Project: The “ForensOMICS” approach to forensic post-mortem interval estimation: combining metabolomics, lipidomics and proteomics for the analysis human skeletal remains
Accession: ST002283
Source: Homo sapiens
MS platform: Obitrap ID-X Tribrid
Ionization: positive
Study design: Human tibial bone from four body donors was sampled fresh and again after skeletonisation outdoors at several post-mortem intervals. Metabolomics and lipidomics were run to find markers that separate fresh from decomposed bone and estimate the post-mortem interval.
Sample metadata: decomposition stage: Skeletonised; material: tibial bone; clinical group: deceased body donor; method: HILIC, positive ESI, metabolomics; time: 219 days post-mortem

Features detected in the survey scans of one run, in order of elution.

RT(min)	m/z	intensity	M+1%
7.12	587.7378	1.1e5	-
7.13	534.3864	6.1e4	-
7.13	717.5215	5.8e4	-
7.13	210.1343	4.3e4	-
7.14	327.1654	1.4e5	21
7.14	127.0862	1.4e5	-
7.14	385.2191	5.4e4	-
7.14	147.1123	5.2e4	-
7.14	740.0357	4.8e4	-
7.14	372.2236	4.7e4	-
7.14	585.9450	4.4e4	-
7.14	228.1336	4.3e4	-
7.14	167.1538	4.2e4	-
7.14	864.5344	3.8e4	-
7.15	134.1171	2.1e5	-
7.17	195.1122	1.0e5	-
7.18	708.5102	8.9e4	29
7.18	504.3370	8.7e4	-
7.18	653.4126	8.4e4	-
7.18	739.5351	7.1e4	-
7.18	695.5082	7.0e4	-
7.18	607.4564	6.8e4	97
7.18	156.1127	6.4e4	-
7.18	629.4692	6.0e4	-
7.18	680.8034	5.7e4	73
7.18	226.1656	5.3e4	-
7.18	761.5471	5.3e4	60
7.18	842.5250	4.8e4	-
7.18	154.0970	4.8e4	-
7.18	635.4064	4.5e4	-
7.18	379.2486	4.3e4	-
7.18	651.9842	4.0e4	-
7.18	627.4351	4.0e4	-
7.18	745.4699	4.0e4	-
7.18	626.3961	3.9e4	-
7.18	298.1853	3.9e4	-
7.18	169.0966	3.7e4	-
7.19	143.9585	1.3e5	-
7.19	183.1123	3.9e4	-
7.22	140.9953	1.2e5	-
7.22	308.8867	6.3e4	-
7.22	145.9540	5.4e4	-
7.22	554.3924	3.7e4	-
7.23	139.9874	1.9e5	-
7.23	306.8913	1.5e5	-
7.23	141.9829	8.3e4	-
7.23	142.9907	5.5e4	-
7.23	113.0706	4.4e4	-
7.24	697.4389	9.0e4	-
7.24	345.1409	6.3e4	-
7.24	664.4170	5.8e4	-
7.24	724.5152	4.8e4	-
7.24	425.2139	4.7e4	-
7.24	184.0421	4.3e4	-
7.24	646.9683	4.1e4	-
7.24	437.2353	4.0e4	-
7.25	161.9691	6.4e4	-
7.26	686.4291	4.5e4	-
7.27	183.1235	4.6e4	-
7.28	173.4601	1.5e5	-
7.28	181.0252	1.5e5	-
7.28	658.4772	8.0e4	63
7.28	713.3122	6.6e4	-
7.28	349.1827	6.2e4	-
7.28	183.0234	5.3e4	-
7.28	158.1171	5.0e4	-
7.28	832.5156	4.8e4	-
7.28	702.5029	4.1e4	-
7.28	171.1123	4.0e4	-
7.28	655.4126	3.8e4	-
7.28	614.4507	3.7e4	-
7.29	137.0453	6.4e4	-
7.31	150.0770	5.4e4	-
7.31	656.1906	4.4e4	-
7.31	173.1392	4.2e4	-
7.32	137.0817	4.8e4	-
7.33	638.6987	8.9e4	-
7.34	638.9715	7.4e4	-
7.34	167.0810	4.1e4	-
7.35	550.2494	2.7e5	29
7.35	173.4617	2.2e5	-
7.35	778.0436	1.5e5	-
7.35	328.2321	1.2e5	-
7.35	740.4620	1.1e5	39
7.35	858.0982	1.1e5	-
7.35	708.5095	9.0e4	-
7.35	688.4329	8.0e4	-
7.35	841.5207	7.9e4	62
7.35	735.9600	7.8e4	-
7.35	607.4563	7.8e4	-
7.35	640.4034	6.8e4	64
7.35	423.7765	6.5e4	-
7.35	629.9708	6.3e4	-
7.35	776.4858	6.1e4	-
7.35	436.3989	5.8e4	-
7.35	424.3625	5.6e4	-
7.35	800.5579	5.5e4	88
7.35	512.4144	5.1e4	-
7.35	572.9320	4.9e4	-
7.35	887.6075	4.7e4	-
7.35	430.2639	4.6e4	-
7.35	342.2118	4.4e4	-
7.35	945.6485	4.4e4	-
7.35	923.6349	4.3e4	-
7.35	651.1190	4.3e4	-
7.35	568.7345	4.1e4	-
7.35	975.2693	4.0e4	-
7.35	392.7484	3.9e4	-
7.35	466.4094	3.8e4	-
7.35	666.4690	3.7e4	-
7.36	141.0765	2.1e5	-
7.36	372.2589	1.5e5	-
7.36	416.2848	1.2e5	-
7.36	136.0500	1.1e5	-
7.36	684.5603	1.0e5	-
7.36	820.0099	9.2e4	-
7.36	721.5051	8.4e4	-
7.36	651.4822	8.3e4	-
7.36	902.1242	7.8e4	-
7.36	717.5217	6.8e4	66
7.36	673.4953	6.6e4	-
7.36	661.1951	5.5e4	-
7.36	739.5350	4.9e4	-
7.36	393.2093	4.8e4	-
7.36	680.4764	4.7e4	142
7.36	548.3628	4.7e4	-
7.36	585.4430	4.5e4	-
7.36	668.9824	4.3e4	-
7.36	783.5605	4.2e4	-
7.36	437.2349	4.1e4	-
7.36	656.3020	3.8e4	-
7.38	797.4952	9.7e4	43
7.38	173.1027	5.8e4	-
7.38	250.1542	4.5e4	-
7.39	129.1017	2.4e5	-
7.39	115.0861	2.2e5	-
7.39	117.1382	1.3e5	-
7.39	554.3924	5.4e4	-
7.39	690.9934	5.2e4	-
7.39	295.2258	4.3e4	-
7.39	392.3732	4.3e4	-
7.39	946.1509	4.1e4	-
7.41	567.6948	7.9e4	-
7.41	880.6135	7.3e4	-
7.41	142.0858	6.1e4	-
7.41	329.1486	6.0e4	-
7.41	198.1230	8.0e4	-
7.43	173.4591	1.0e5	-
7.43	696.0098	4.0e4	-
7.44	189.0686	1.4e5	-
7.44	567.0256	1.0e5	-
7.44	154.0969	1.0e5	-
7.44	636.7788	7.9e4	-
7.44	592.3894	4.1e4	-
7.44	120.1014	3.9e4	-
7.45	563.4298	4.1e4	-
7.45	761.5471	3.9e4	-
7.47	186.9557	4.2e4	-
7.48	301.8877	8.5e4	-
7.48	687.6385	8.0e4	-
7.48	280.8669	6.3e4	-
7.48	568.7146	6.0e4	-
7.48	143.1174	4.9e4	-
7.48	412.7829	4.5e4	-
7.48	471.8124	3.7e4	-
7.48	514.3898	3.7e4	-
7.49	159.1236	1.6e5	-
7.49	384.1877	1.4e5	21
7.49	141.0654	6.7e4	-
7.49	582.2911	5.1e4	-
7.49	379.2487	4.4e4	-
7.49	406.1695	4.4e4	-
7.49	589.7587	4.3e4	-
7.49	443.3400	4.3e4	-
7.49	414.3211	3.7e4	-
7.50	173.4626	7.6e4	-
7.50	261.1438	7.2e4	-
7.50	673.9966	4.5e4	-
7.50	776.4851	3.9e4	-
7.51	429.2449	5.8e4	-
7.51	510.4353	4.5e4	-
7.51	640.4022	4.0e4	-
7.51	622.3947	3.7e4	-
7.54	215.1384	1.5e5	-
7.54	506.3917	3.8e4	-
7.55	597.7496	5.1e4	-
7.55	480.7855	4.4e4	-
7.55	140.0814	4.1e4	-
7.56	785.4906	4.0e4	-
7.57	173.4611	1.8e5	-
7.57	607.7622	5.1e4	-
7.57	437.2350	4.6e4	-
7.58	150.0658	7.6e4	-
7.60	713.3125	1.2e5	50
7.61	636.7790	4.0e4	-
7.62	157.1080	2.5e5	-
7.62	198.1231	8.2e4	-
7.63	164.1277	1.8e5	-
7.63	180.1490	5.9e4	-
7.64	577.8671	7.8e4	-
7.64	141.9582	6.7e4	-
7.64	696.0101	5.1e4	-
7.64	248.1024	5.0e4	-
7.64	762.0495	4.8e4	-
7.64	494.3182	3.8e4	-
7.64	805.5741	3.8e4	-
7.65	174.0382	1.0e5	-
7.67	115.0862	8.4e4	-
7.67	572.9324	3.8e4	-
7.69	384.1877	3.0e5	20
7.69	313.1499	2.2e5	18
7.69	327.1655	1.5e5	-
7.69	358.2077	7.9e4	-
7.69	173.4596	7.7e4	-
7.69	429.2451	7.7e4	-
7.69	385.2194	5.3e4	-
7.69	367.1610	5.2e4	-
7.69	142.0971	4.1e4	-
7.69	371.2036	3.8e4	-
7.71	406.1694	9.9e4	-
7.71	335.1318	8.0e4	-
7.73	173.4618	5.7e4	-
7.74	622.4393	3.9e4	-
7.75	550.2496	2.8e5	25
7.75	235.1182	6.0e4	-
7.75	192.1014	5.3e4	-
7.75	534.3864	4.7e4	-
7.75	536.4017	3.8e4	-
7.77	210.1231	1.8e5	-
7.77	141.0654	1.3e5	-
7.77	123.0549	4.6e4	-
7.79	141.9581	1.0e5	-
7.79	226.9509	6.8e4	-
7.79	281.9038	3.8e4	-
7.79	149.0229	3.7e4	-
7.80	255.1923	3.9e4	-
7.82	158.1171	5.0e4	-
7.84	200.1024	5.4e4	-
7.85	184.1075	5.6e4	-
7.87	284.2060	1.1e5	-
7.87	460.3110	8.7e4	-
7.87	393.2092	5.7e4	-
7.87	305.1562	5.0e4	-
7.87	481.2611	3.9e4	-
7.90	313.1497	6.4e4	-
7.92	142.0971	4.0e4	-
7.93	212.1387	3.7e4	-
7.94	338.0493	1.6e5	-
7.94	713.0651	1.5e5	-
7.94	711.0682	1.4e5	-
7.94	340.0467	1.4e5	-
7.94	336.0523	9.4e4	-
7.94	717.0595	7.3e4	-
7.94	709.0713	7.3e4	-
7.94	444.0560	7.3e4	-
7.94	446.0531	6.8e4	-
7.94	393.0503	6.6e4	-
7.94	147.0759	5.7e4	-
7.94	391.0533	5.4e4	-
7.94	342.0437	5.2e4	-
7.94	345.0021	4.8e4	-
7.94	179.0400	4.7e4	-
7.94	343.0051	4.7e4	-
7.94	177.0430	4.6e4	-
7.94	552.0589	4.5e4	-
7.94	448.0499	4.4e4	-
7.94	499.0559	4.3e4	-
7.94	497.0590	4.2e4	-
7.94	718.0213	4.2e4	-
7.95	285.0462	1.4e5	-
7.95	715.0622	1.1e5	-
7.95	283.0491	9.2e4	-
7.95	287.0433	8.5e4	-
7.95	290.0017	4.8e4	-
7.97	159.1236	2.3e5	10
7.97	200.1276	3.9e4	-
7.99	221.0914	3.8e4	-
8.00	157.1080	9.4e4	-
8.00	144.1014	5.7e4	-
8.00	583.4082	4.3e4	-
8.00	534.3866	4.2e4	-
8.00	186.1119	4.1e4	-
8.01	229.1540	4.2e4	-
8.02	416.2849	1.1e5	17
8.02	328.2321	1.0e5	-
8.02	284.2060	7.8e4	-
8.02	708.5099	7.6e4	-
8.02	611.3863	6.4e4	-
8.02	721.5051	5.9e4	-
8.02	196.1187	5.5e4	-
8.02	240.1799	5.3e4	-
8.02	113.1069	5.2e4	-
8.02	651.4826	5.1e4	-
8.02	567.6942	4.8e4	-
8.02	423.7762	4.6e4	-
8.02	722.5083	4.4e4	-
8.02	597.7497	4.4e4	-
8.02	582.3699	4.2e4	-
8.02	521.7712	4.1e4	-
8.02	274.2733	4.1e4	-
8.02	887.6065	3.9e4	-
8.02	181.0965	3.8e4	-
8.02	572.9316	3.8e4	-
8.02	607.9576	3.8e4	-
8.02	866.0964	3.7e4	-
8.05	140.0814	7.6e4	-
8.05	303.8829	5.6e4	-
8.05	306.8914	4.4e4	-
8.06	123.0549	6.7e4	-
8.07	136.9938	9.0e4	-
8.07	242.9247	4.2e4	-
8.08	780.0096	6.0e4	-
8.09	112.8953	6.5e4	-
8.10	626.4201	4.8e4	-
8.10	681.4104	4.3e4	-
8.11	409.1830	2.1e5	-
8.11	453.2090	2.0e5	-
8.11	691.9574	8.7e4	60
8.11	647.9315	8.2e4	61
8.11	669.9446	7.9e4	-
8.11	603.9052	6.8e4	-
8.11	724.4352	6.8e4	-
8.11	746.4485	6.6e4	75
8.11	158.1171	6.2e4	-
8.11	611.9027	5.2e4	-
8.11	812.9893	4.2e4	-
8.11	600.3544	4.0e4	-
8.11	666.3924	3.9e4	-
8.11	754.4446	3.7e4	77
8.11	834.5003	3.7e4	106
8.12	132.1015	1.5e5	-
8.12	702.4216	8.3e4	56
8.12	768.4608	7.6e4	43
8.12	280.8177	6.7e4	-
8.12	790.4741	5.3e4	-
8.12	254.1603	5.1e4	-
8.12	732.4321	4.4e4	45
8.13	128.0814	3.0e5	-
8.13	526.7560	2.2e5	-
8.13	313.8516	1.8e5	-
8.13	710.6519	1.7e5	-
8.13	460.7676	1.7e5	-
8.13	166.0858	1.7e5	-
8.13	208.8834	1.5e5	-
8.13	528.7543	1.1e5	-
8.13	796.6114	9.9e4	-
8.13	862.6002	9.7e4	-
8.13	358.8341	8.5e4	-
8.13	173.4596	7.8e4	-
8.13	397.8133	7.5e4	-
8.13	696.6765	7.0e4	-
8.13	864.5982	6.6e4	-
8.13	444.7936	6.4e4	-
8.13	948.5594	6.3e4	-
8.13	581.8922	6.1e4	70
8.13	677.9419	6.1e4	-
8.13	481.7741	5.0e4	-
8.13	636.8847	5.0e4	68
8.13	141.9582	4.7e4	-
8.13	649.6961	4.6e4	-
8.14	626.6908	1.4e5	-
8.14	794.6127	1.3e5	-
8.14	878.5739	1.0e5	-
8.14	712.6502	1.0e5	-
8.14	628.6893	9.6e4	-
8.14	120.0804	9.3e4	-
8.14	880.5722	8.4e4	-
8.14	124.9222	7.7e4	-
8.14	964.5329	7.3e4	-
8.14	546.7265	7.1e4	-
8.14	757.9964	6.5e4	-
8.14	374.8083	6.4e4	-
8.14	183.0525	6.4e4	-
8.14	962.5346	6.0e4	-
8.14	612.7153	5.0e4	-
8.14	241.9973	4.7e4	-
8.14	305.0999	3.9e4	-
8.15	274.8726	2.5e5	-
8.15	365.1570	2.0e5	-
8.15	321.1302	1.6e5	13
8.15	497.2351	1.6e5	32
8.15	442.7953	1.5e5	-
8.15	541.2609	1.4e5	-
8.15	233.0779	1.3e5	-
8.15	277.1040	1.3e5	-
8.15	610.7170	1.2e5	-
8.15	585.2869	1.1e5	-
8.15	778.6389	1.0e5	-
8.15	658.3961	9.5e4	64
8.15	694.6784	9.0e4	-
8.15	680.4088	8.5e4	89
8.15	625.9184	8.5e4	-
8.15	629.3129	8.2e4	-
8.15	592.3569	8.1e4	34
8.15	946.5613	7.5e4	-
8.15	735.9834	7.2e4	-
8.15	655.9282	6.9e4	-
8.15	768.9626	6.5e4	-
8.15	614.3694	6.5e4	75
8.15	702.9241	6.1e4	-
